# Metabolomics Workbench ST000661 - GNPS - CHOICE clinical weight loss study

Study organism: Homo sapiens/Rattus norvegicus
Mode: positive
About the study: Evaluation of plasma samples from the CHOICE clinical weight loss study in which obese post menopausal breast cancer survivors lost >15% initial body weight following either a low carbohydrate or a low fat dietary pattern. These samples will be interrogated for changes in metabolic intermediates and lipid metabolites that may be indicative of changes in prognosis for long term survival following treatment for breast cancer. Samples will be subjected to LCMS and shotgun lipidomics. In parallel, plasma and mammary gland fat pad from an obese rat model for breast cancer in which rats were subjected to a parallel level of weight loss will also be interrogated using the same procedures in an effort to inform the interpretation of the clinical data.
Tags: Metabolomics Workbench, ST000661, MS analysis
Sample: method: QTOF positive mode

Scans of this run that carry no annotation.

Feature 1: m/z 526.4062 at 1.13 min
59.0636:11 145.0990:2 184.0676:10 195.0385:13 249.1836:14 259.0696:3 427.3614:4 455.3509:12 468.3029:23 473.3649:35 491.3673:100 508.3688:8 509.3771:50

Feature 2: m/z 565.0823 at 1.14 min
116.9675:5 195.0359:35 268.9492:3 310.9960:5 329.0069:15 353.0434:2 371.0536:100 565.0825:9

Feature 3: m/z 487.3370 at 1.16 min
195.0306:2 232.9805:6 427.0146:34 427.0352:5 445.0298:6 478.3206:3 487.3390:100

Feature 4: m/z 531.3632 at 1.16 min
57.0789:3 195.0333:12 307.1854:13 487.2127:6 531.3586:100

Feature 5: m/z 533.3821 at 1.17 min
116.9695:5 162.9428:1 195.0360:25 267.1678:9 311.2248:2 337.2369:4 339.2020:3 339.2443:3 339.2812:8 401.3229:4 473.1287:9 473.3098:4 479.3501:2 515.3948:1 533.3838:100

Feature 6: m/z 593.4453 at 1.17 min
59.0715:4 104.1100:7 116.9632:2 116.9713:6 162.9451:4 195.0359:100 399.2404:27 399.3062:15 401.1943:7 418.1826:5 477.2407:15 481.1743:18 507.2086:10 533.2303:3 533.2560:17 533.2971:22 534.2357:11 575.3486:32 593.4505:47

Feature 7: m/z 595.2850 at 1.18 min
104.1094:10 195.0350:11 223.0525:11 236.9764:3 241.2035:3 271.2115:11 279.1138:32 289.0678:6 335.1677:10 401.1919:100 401.2833:3 483.0428:22 539.0969:18

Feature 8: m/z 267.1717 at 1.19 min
80.9765:10 98.9856:100 155.0471:24 211.1097:15 267.1723:22

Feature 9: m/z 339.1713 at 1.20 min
98.9756:13 129.0746:8 154.9336:6 158.9930:17 219.0252:8 227.0455:25 256.9656:100 260.9438:8 283.1030:11 283.1173:3

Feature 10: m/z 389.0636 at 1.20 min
116.9684:37 134.9778:5 152.9881:3 195.0359:100 329.0107:2 371.0536:16 389.0646:5

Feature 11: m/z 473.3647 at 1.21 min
116.9682:16 152.9939:5 195.0354:100 279.0930:7 437.3367:4 473.3653:12

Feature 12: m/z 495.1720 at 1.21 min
184.0723:49 185.0742:22 217.0194:100 301.1335:19 417.3614:44 476.3111:35
